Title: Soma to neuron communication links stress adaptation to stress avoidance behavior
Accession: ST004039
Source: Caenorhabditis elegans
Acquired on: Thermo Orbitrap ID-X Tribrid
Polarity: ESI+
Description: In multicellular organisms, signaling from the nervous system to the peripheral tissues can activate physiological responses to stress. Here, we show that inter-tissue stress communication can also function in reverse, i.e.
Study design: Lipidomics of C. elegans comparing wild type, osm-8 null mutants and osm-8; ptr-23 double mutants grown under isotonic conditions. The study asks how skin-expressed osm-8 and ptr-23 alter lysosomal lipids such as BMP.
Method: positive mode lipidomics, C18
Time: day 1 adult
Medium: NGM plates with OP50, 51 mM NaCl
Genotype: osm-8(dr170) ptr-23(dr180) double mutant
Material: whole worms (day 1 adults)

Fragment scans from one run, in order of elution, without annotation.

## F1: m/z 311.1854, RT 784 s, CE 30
strong (>30%): 50.7769 60.1592 86.6245 103.9828 140.8507

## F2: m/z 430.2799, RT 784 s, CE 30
strong (>30%): 51.1118 88.1119 150.2885

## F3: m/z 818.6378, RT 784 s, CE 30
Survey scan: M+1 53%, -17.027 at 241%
strong (>30%): 184.0732
medium (5-30%): 760.5890

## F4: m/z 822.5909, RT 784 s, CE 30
strong (>30%): 184.0732
medium (5-30%): 86.0964 146.9818 638.5194 639.5253 763.5156 822.5914
weak (<5%): 616.5384 617.5449 762.5142

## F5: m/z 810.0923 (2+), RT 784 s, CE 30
strong (>30%): 184.0732
medium (5-30%): 604.5379 626.5200 750.5115
weak (<5%): 625.5184 627.5271 637.5171 751.5167

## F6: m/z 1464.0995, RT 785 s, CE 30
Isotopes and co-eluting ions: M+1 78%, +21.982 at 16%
strong (>30%): 184.0733
medium (5-30%): 760.5922
weak (<5%): 269.8737 1043.9771

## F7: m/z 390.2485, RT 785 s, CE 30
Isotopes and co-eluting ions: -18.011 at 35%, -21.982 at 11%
strong (>30%): 149.0233
medium (5-30%): 56.6053 88.3048 118.3895 158.9453 360.1300

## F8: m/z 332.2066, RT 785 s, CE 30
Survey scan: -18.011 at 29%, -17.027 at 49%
strong (>30%): 144.1026 169.0860

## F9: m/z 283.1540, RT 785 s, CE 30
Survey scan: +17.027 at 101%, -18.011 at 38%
strong (>30%): 52.3783 57.0982 59.4074 64.7424 73.3032 97.2487 98.4923 194.0292 231.4277 257.6799

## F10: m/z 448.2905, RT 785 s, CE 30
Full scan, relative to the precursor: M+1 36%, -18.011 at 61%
strong (>30%): 51.1087 56.4116 71.4366 77.6913 88.1121 143.4818 358.2856

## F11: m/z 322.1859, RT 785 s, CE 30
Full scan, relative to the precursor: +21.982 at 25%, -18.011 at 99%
strong (>30%): 52.7866 65.9990 72.1185 271.8692

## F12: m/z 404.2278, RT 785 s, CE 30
strong (>30%): 67.4653 87.8236 88.9177 89.7667 89.7736 95.1889 154.5990 175.8037 323.7823

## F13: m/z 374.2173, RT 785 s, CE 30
strong (>30%): 75.7281 76.6393 97.4919 134.5640 320.7610

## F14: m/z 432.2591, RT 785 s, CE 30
strong (>30%): 55.3968 55.8912 88.1118 104.0990 129.3962 144.5531 165.6359

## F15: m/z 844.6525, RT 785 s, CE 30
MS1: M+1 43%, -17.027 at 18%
strong (>30%): 184.0732
medium (5-30%): 786.6009
weak (<5%): 184.0429 517.2114 661.5214

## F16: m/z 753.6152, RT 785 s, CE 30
strong (>30%): 184.0733
medium (5-30%): 95.0855 119.8430 120.9667 164.0085 174.0478 181.9035 189.1456 612.5029 613.5179 653.4056

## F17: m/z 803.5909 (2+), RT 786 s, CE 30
strong (>30%): 184.0733
medium (5-30%): 168.2102 185.0771 186.0794 225.3178 271.9867 453.0897 504.3450 625.5122 638.5199 808.6050 820.5743

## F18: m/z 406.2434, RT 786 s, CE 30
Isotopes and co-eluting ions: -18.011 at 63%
strong (>30%): 51.2578 51.3139 53.2687 83.6544 86.6988 171.6982 184.1335 283.7679

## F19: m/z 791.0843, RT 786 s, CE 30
strong (>30%): 184.0731
medium (5-30%): 146.9821 185.0765 186.0777 187.0823
weak (<5%): 86.0962 96.0685 133.0872 187.2249 591.5460

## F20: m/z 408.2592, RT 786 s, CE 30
strong (>30%): 72.3270 99.0437 163.2814 171.0979 188.0418

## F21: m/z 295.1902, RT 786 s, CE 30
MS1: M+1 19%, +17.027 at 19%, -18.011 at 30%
strong (>30%): 52.4904 55.0268 75.6082 118.6821 200.8109 210.8671

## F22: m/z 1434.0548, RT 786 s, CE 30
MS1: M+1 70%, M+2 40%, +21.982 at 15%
strong (>30%): 563.5085 564.5067 589.5208 590.5238
medium (5-30%): 150.9135 355.2189 1400.4141

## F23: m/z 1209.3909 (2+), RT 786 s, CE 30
strong (>30%): 172.1561 184.0744 549.8807 825.4830

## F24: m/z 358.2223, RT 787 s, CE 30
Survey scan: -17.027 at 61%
strong (>30%): 51.7507 88.1118 147.1726 163.7544 193.3620 245.9281

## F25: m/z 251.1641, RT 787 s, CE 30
strong (>30%): 76.6503 79.1407 107.3481 132.9461 157.8962 228.3134

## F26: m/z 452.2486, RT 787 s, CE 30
strong (>30%): 60.8247 113.5911 119.3337 127.6645 133.0858 149.8706 425.8700

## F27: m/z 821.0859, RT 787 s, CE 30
strong (>30%): 146.9817 637.5167
medium (5-30%): 86.0963 184.0732 615.5336 616.5410 638.5198 761.5090 762.5125
weak (<5%): 95.0853 97.1010 109.1017 185.0764 465.2371 637.6523

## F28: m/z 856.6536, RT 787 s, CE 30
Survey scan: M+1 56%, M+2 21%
strong (>30%): 184.0732
medium (5-30%): 798.6029

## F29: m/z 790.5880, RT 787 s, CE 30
strong (>30%): 184.0733 185.0766 186.0779
medium (5-30%): 187.0809
weak (<5%): 86.0965 87.0997 146.9824

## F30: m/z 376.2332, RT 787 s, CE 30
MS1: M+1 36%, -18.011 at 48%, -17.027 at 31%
strong (>30%): 97.0652 180.8240 183.9440 191.9752

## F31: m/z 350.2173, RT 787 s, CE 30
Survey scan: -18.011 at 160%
strong (>30%): 58.0250 64.7328 82.7286 117.0845

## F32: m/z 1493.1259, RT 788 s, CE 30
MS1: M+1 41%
strong (>30%): 184.0733
medium (5-30%): 185.0772 417.8027
weak (<5%): 186.0791 273.8555 584.4653 674.6132 761.5945 1248.9984

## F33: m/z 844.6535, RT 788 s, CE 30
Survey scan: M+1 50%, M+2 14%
strong (>30%): 184.0733
medium (5-30%): 110.9067 146.9824 157.0138 174.0569 175.2143 185.0770 186.0778 406.3727 474.4711 567.9945 663.5327 787.5323 788.6107

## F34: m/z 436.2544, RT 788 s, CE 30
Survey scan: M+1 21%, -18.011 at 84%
strong (>30%): 54.8064 63.5361 81.3658 90.8834 150.8293 198.7626

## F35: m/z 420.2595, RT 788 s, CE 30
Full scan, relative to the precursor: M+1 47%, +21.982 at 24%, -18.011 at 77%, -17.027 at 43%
strong (>30%): 125.0889 141.9548 201.0572 217.0005

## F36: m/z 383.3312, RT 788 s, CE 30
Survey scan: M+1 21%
strong (>30%): 383.3301
medium (5-30%): 52.6459 57.6019 136.4699 195.8616

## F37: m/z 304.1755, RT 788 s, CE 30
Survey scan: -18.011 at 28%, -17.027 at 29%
strong (>30%): 53.7887 57.3748 80.7034 115.2308 176.0381 216.7289 231.7392

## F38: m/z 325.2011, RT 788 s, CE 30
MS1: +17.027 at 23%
strong (>30%): 55.2563 73.1399 164.8479 246.5816 254.7264

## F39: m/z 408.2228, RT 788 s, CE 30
strong (>30%): 98.0056 129.0007 141.9715 253.9325

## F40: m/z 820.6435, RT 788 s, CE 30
strong (>30%): 146.9817 637.5166 761.5093
medium (5-30%): 86.0962 184.0730 615.5359 638.5210
weak (<5%): 185.0757 199.0013 465.2380 504.3460 545.0282 605.5533 616.5438 762.5139

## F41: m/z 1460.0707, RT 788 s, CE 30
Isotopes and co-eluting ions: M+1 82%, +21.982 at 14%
strong (>30%): 589.5196
medium (5-30%): 590.5248
weak (<5%): 184.0732 265.2525 320.8872

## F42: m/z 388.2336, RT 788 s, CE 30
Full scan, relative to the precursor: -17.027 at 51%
strong (>30%): 55.3885 75.6294 88.1124 115.6861 117.2656 186.1922

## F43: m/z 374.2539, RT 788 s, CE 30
strong (>30%): 99.3392 126.3368 156.4203 248.5676

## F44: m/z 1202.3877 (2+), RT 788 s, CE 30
strong (>30%): 184.0742 651.2870 808.5872
medium (5-30%): 224.7443 297.0116 310.7953 345.7129 475.2805

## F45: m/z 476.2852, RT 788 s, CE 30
strong (>30%): 54.0791 77.9315 235.0689 264.7419

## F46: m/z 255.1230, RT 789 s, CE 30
strong (>30%): 76.0289 113.0610 179.0712 209.1927

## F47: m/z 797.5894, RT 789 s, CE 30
strong (>30%): 184.0733
weak (<5%): 86.0963

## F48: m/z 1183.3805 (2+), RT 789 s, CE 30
strong (>30%): 184.0731
medium (5-30%): 167.5317 177.7681 287.5811 1582.5127

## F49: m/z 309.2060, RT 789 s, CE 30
strong (>30%): 107.0526 161.1968 266.1798 287.9581

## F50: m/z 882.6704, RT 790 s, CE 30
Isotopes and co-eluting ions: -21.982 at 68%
strong (>30%): 184.0746 319.7031 374.1112 386.1565 562.7003 585.5759 742.9946

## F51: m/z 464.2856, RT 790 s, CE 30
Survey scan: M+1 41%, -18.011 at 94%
strong (>30%): 52.2130 62.5342 63.0686 75.0026 95.4022 106.6673 350.7783

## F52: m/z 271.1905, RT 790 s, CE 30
strong (>30%): 73.4263 93.7073 107.4352 158.5922 159.3467

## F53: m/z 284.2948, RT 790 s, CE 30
strong (>30%): 64.4375 64.9733 77.6039 80.6205 93.7707 140.2500 280.6505 284.2961

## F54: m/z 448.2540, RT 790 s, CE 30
strong (>30%): 59.4128 73.0069 101.4402 137.2780 151.6826 186.7611 222.5371 366.9280

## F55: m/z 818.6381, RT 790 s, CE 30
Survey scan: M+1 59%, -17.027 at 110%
strong (>30%): 184.0731
medium (5-30%): 760.5819
weak (<5%): 665.7040

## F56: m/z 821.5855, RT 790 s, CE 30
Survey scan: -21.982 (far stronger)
strong (>30%): 184.0732
medium (5-30%): 86.0963 146.9818 616.5405 638.5201 762.5141 821.5825
weak (<5%): 124.9995 209.0184 356.3381 605.5486 606.5582 637.5132

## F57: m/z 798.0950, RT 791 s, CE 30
strong (>30%): 184.0735
weak (<5%): 86.0963

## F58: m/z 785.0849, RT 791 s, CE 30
strong (>30%): 184.0732
medium (5-30%): 146.9815
weak (<5%): 86.0962

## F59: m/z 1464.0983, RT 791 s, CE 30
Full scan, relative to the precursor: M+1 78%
strong (>30%): 184.0732
medium (5-30%): 178.9451 233.7323 273.9096 537.9741 641.8778 692.0294

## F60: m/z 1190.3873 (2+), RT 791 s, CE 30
strong (>30%): 184.0732
medium (5-30%): 184.0932 381.7456 504.3463 603.5385 625.5179 626.5176 749.5054 750.5222 786.6053 808.5775 809.5886 1974.8867
weak (<5%): 174.5753 185.0771 198.0887 219.3803 1878.5061
